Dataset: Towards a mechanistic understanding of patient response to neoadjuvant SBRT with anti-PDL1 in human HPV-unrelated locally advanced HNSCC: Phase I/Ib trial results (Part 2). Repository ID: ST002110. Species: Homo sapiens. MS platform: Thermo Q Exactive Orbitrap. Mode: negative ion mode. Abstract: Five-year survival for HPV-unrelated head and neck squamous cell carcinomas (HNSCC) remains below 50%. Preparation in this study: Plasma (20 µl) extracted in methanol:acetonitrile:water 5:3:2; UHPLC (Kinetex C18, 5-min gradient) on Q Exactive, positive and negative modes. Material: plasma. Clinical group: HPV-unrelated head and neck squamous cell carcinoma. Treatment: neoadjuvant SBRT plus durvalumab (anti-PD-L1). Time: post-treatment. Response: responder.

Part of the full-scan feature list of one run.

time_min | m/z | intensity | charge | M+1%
0.56 | 219.011 | 6.0e5 | - | -
0.57 | 438.966 | 1.7e6 | - | -
0.57 | 439.963 | 1.3e6 | - | -
0.57 | 293.942 | 1.1e6 | - | -
0.57 | 85.028 | 1.1e6 | - | -
0.57 | 231.457 | 2.5e5 | - | -
0.57 | 292.945 | 1.6e6 | - | -
0.57 | 631.993 | 1.4e6 | - | -
0.57 | 246.939 | 1.3e6 | - | -
0.57 | 306.960 | 8.9e5 | - | -
0.57 | 407.004 | 6.7e5 | 1 | 19
0.57 | 440.961 | 6.0e5 | - | -
0.57 | 307.958 | 5.8e5 | - | -
0.57 | 294.940 | 5.8e5 | - | -
0.57 | 229.958 | 4.9e5 | - | -
0.57 | 203.947 | 4.1e5 | - | -
0.57 | 308.956 | 3.2e5 | - | -
0.57 | 243.930 | 2.9e5 | - | -
0.58 | 264.952 | 4.6e5 | - | -
0.58 | 304.960 | 2.5e5 | - | -
0.58 | 202.998 | 2.5e6 | 2 | 14
0.58 | 85.028 | 2.0e6 | - | -
0.59 | 290.944 | 6.2e5 | - | -
0.59 | 232.988 | 4.4e5 | - | -
0.59 | 204.944 | 3.0e5 | - | -
0.61 | 217.475 | 4.9e6 | 2 | 13
0.61 | 435.958 | 3.6e6 | 1 | 26
0.61 | 630.993 | 2.9e6 | - | -
0.61 | 343.994 | 8.5e5 | - | -
0.61 | 628.992 | 8.2e5 | - | -
0.61 | 261.942 | 6.1e5 | - | -
0.61 | 627.984 | 5.8e5 | - | -
0.61 | 244.938 | 5.0e5 | - | -
0.61 | 406.991 | 4.6e5 | - | -
0.61 | 155.950 | 3.5e5 | - | -
0.61 | 634.988 | 2.8e5 | - | -
0.61 | 341.898 | 2.6e5 | - | -
0.61 | 191.019 | 1.6e9 | 1 | 7
0.61 | 87.007 | 1.7e7 | 1 | 3
0.61 | 96.959 | 9.3e6 | - | -
0.61 | 147.029 | 6.4e6 | 1 | 5
0.61 | 288.987 | 3.4e6 | 1 | 8
0.61 | 391.032 | 2.5e6 | - | -
0.61 | 112.936 | 1.9e6 | - | -
0.61 | 154.997 | 1.8e6 | - | -
0.61 | 84.020 | 1.8e6 | - | -
0.61 | 95.005 | 1.6e6 | - | -
0.61 | 632.989 | 1.2e6 | - | -
0.61 | 238.833 | 1.0e6 | - | -
0.61 | 202.948 | 9.6e5 | - | -
0.61 | 199.941 | 8.6e5 | - | -
0.61 | 191.237 | 7.6e5 | - | -
0.61 | 383.047 | 7.5e5 | - | -
0.61 | 390.036 | 7.1e5 | - | -
0.61 | 348.001 | 6.3e5 | - | -
0.61 | 98.954 | 4.6e5 | - | -
0.61 | 194.926 | 4.3e5 | - | -
0.61 | 73.028 | 4.0e5 | - | -
0.61 | 352.997 | 3.7e5 | - | -
0.61 | 90.008 | 2.5e5 | - | -
0.62 | 111.007 | 5.2e7 | 1 | 5
0.62 | 173.008 | 2.2e7 | 1 | 8
0.62 | 129.018 | 1.1e7 | 1 | 5
0.62 | 85.028 | 5.4e6 | 1 | 3
0.62 | 613.020 | 4.6e6 | 1 | 22
0.62 | 597.042 | 2.3e6 | 1 | 25
0.62 | 190.799 | 8.7e5 | - | -
0.62 | 128.010 | 7.6e5 | - | -
0.62 | 207.015 | 7.5e5 | - | -
0.62 | 100.998 | 7.4e5 | - | -
0.62 | 130.997 | 6.8e5 | - | -
0.62 | 101.023 | 6.3e5 | - | -
0.62 | 142.965 | 3.4e5 | - | -
0.62 | 566.822 | 2.9e5 | - | -
0.62 | 274.972 | 5.7e6 | 1 | 5
0.62 | 258.994 | 2.8e6 | - | -
0.62 | 205.035 | 1.8e6 | - | -
0.62 | 168.998 | 1.8e6 | - | -
0.62 | 420.993 | 1.7e6 | - | -
0.62 | 273.010 | 1.4e6 | - | -
0.62 | 310.969 | 1.3e6 | - | -
0.62 | 154.983 | 1.1e6 | - | -
0.62 | 133.013 | 9.9e5 | - | -
0.62 | 184.976 | 9.8e5 | - | -
0.62 | 170.960 | 8.9e5 | - | -
0.62 | 230.030 | 6.2e5 | - | -
0.62 | 230.981 | 5.8e5 | - | -
0.62 | 126.987 | 5.8e5 | - | -
0.63 | 96.968 | 2.8e7 | - | -
0.63 | 405.028 | 1.5e7 | 1 | 13
0.63 | 78.957 | 5.2e6 | - | -
0.63 | 146.045 | 1.1e6 | - | -
0.63 | 246.977 | 6.1e5 | - | -
0.63 | 270.960 | 7.6e6 | - | -
0.63 | 213.001 | 7.1e6 | 1 | 7
0.63 | 248.978 | 6.1e6 | - | -
0.63 | 280.989 | 2.7e6 | - | -
0.63 | 272.957 | 2.3e6 | - | -
0.63 | 250.975 | 2.0e6 | - | -
0.63 | 259.007 | 1.8e6 | - | -
0.63 | 330.916 | 1.7e6 | - | -
0.63 | 169.011 | 5.5e5 | - | -
0.63 | 273.023 | 2.9e5 | - | -
0.63 | 195.050 | 2.7e5 | - | -
0.63 | 132.029 | 2.3e5 | - | -
0.64 | 154.927 | 2.9e6 | - | -
0.64 | 328.919 | 2.6e6 | - | -
0.64 | 162.838 | 1.2e6 | - | -
0.64 | 160.841 | 1.1e6 | - | -
0.64 | 290.775 | 8.6e5 | - | -
0.64 | 156.924 | 8.6e5 | - | -
0.64 | 234.868 | 8.5e5 | - | -
0.64 | 164.956 | 8.2e5 | - | -
0.64 | 350.901 | 5.4e5 | - | -
0.64 | 338.947 | 4.8e5 | - | -
0.64 | 236.865 | 4.5e5 | - | -
0.64 | 135.029 | 4.4e5 | - | -
0.64 | 292.827 | 4.1e5 | - | -
0.64 | 410.856 | 4.1e5 | - | -
0.64 | 408.859 | 4.1e5 | - | -
0.64 | 92.927 | 4.1e7 | - | -
0.64 | 94.924 | 2.9e7 | - | -
0.64 | 268.801 | 8.0e6 | - | -
0.64 | 270.798 | 5.3e6 | - | -
0.64 | 266.804 | 5.0e6 | - | -
0.64 | 96.921 | 4.6e6 | - | -
0.64 | 150.885 | 3.6e6 | - | -
0.64 | 152.883 | 3.5e6 | - | -
0.64 | 288.778 | 2.9e6 | - | -
0.64 | 210.842 | 2.3e6 | - | -
0.64 | 278.830 | 2.2e6 | - | -
0.64 | 326.759 | 1.8e6 | - | -
0.64 | 276.833 | 1.7e6 | - | -
0.64 | 208.845 | 1.6e6 | - | -
0.64 | 272.795 | 1.6e6 | - | -
0.64 | 328.757 | 1.6e6 | - | -
0.64 | 212.839 | 1.2e6 | - | -
0.64 | 154.880 | 1.1e6 | - | -
0.64 | 280.827 | 1.1e6 | - | -
0.64 | 175.024 | 2.7e5 | - | -
0.65 | 89.023 | 7.1e7 | 1 | 3
0.65 | 80.915 | 2.7e7 | - | -
0.65 | 78.917 | 2.5e7 | - | -
0.65 | 145.049 | 1.4e7 | 1 | 6
0.65 | 102.955 | 1.3e7 | 1 | 1
0.65 | 146.982 | 9.7e6 | - | -
0.65 | 201.037 | 7.5e6 | - | -
0.65 | 138.874 | 3.3e6 | - | -
0.65 | 148.979 | 3.1e6 | - | -
0.65 | 136.876 | 2.9e6 | - | -
0.65 | 167.032 | 2.5e6 | 1 | 6
0.65 | 286.861 | 1.4e6 | - | -
0.65 | 288.858 | 1.3e6 | - | -
0.65 | 228.902 | 1.1e6 | - | -
0.65 | 218.873 | 9.8e5 | - | -
0.65 | 220.871 | 9.3e5 | - | -
0.65 | 224.991 | 8.2e5 | - | -
0.65 | 160.914 | 7.7e5 | - | -
0.65 | 230.900 | 6.5e5 | - | -
0.65 | 302.874 | 5.8e5 | - | -
0.65 | 300.877 | 5.6e5 | - | -
0.65 | 162.911 | 5.0e5 | - | -
0.65 | 272.929 | 4.2e5 | - | -
0.65 | 242.918 | 3.9e5 | - | -
0.65 | 290.856 | 3.8e5 | - | -
0.65 | 354.849 | 3.4e5 | - | -
0.65 | 244.897 | 3.1e5 | - | -
0.65 | 244.915 | 3.0e5 | - | -
0.65 | 356.846 | 3.0e5 | - | -
0.65 | 360.930 | 2.1e5 | - | -
0.65 | 157.011 | 6.7e6 | 1 | 5
0.65 | 116.971 | 4.1e6 | - | -
0.65 | 171.027 | 1.6e6 | - | -
0.65 | 118.968 | 1.3e6 | - | -
0.65 | 238.931 | 1.3e6 | - | -
0.65 | 296.890 | 1.1e6 | - | -
0.65 | 252.947 | 1.0e6 | - | -
0.65 | 128.034 | 9.6e5 | - | -
0.65 | 170.943 | 9.5e5 | - | -
0.65 | 310.906 | 6.8e5 | - | -
0.65 | 148.903 | 6.7e5 | - | -
0.65 | 298.887 | 6.7e5 | - | -
0.65 | 235.020 | 6.3e5 | - | -
0.65 | 282.958 | 5.3e5 | - | -
0.65 | 203.020 | 5.0e5 | - | -
0.65 | 312.903 | 4.5e5 | - | -
0.65 | 184.959 | 4.4e5 | - | -
0.65 | 106.040 | 3.7e5 | - | -
0.65 | 324.922 | 3.4e5 | - | -
0.65 | 364.878 | 3.3e5 | - | -
0.65 | 378.893 | 3.2e5 | - | -
0.65 | 172.940 | 2.8e5 | - | -
0.65 | 239.016 | 2.7e5 | - | -
0.65 | 350.946 | 2.7e5 | - | -
0.65 | 392.909 | 2.6e5 | - | -
0.65 | 145.998 | 2.5e5 | - | -
0.65 | 326.919 | 2.5e5 | - | -
0.65 | 380.890 | 2.3e5 | - | -
0.65 | 366.874 | 2.2e5 | - | -
0.65 | 303.007 | 2.1e5 | - | -
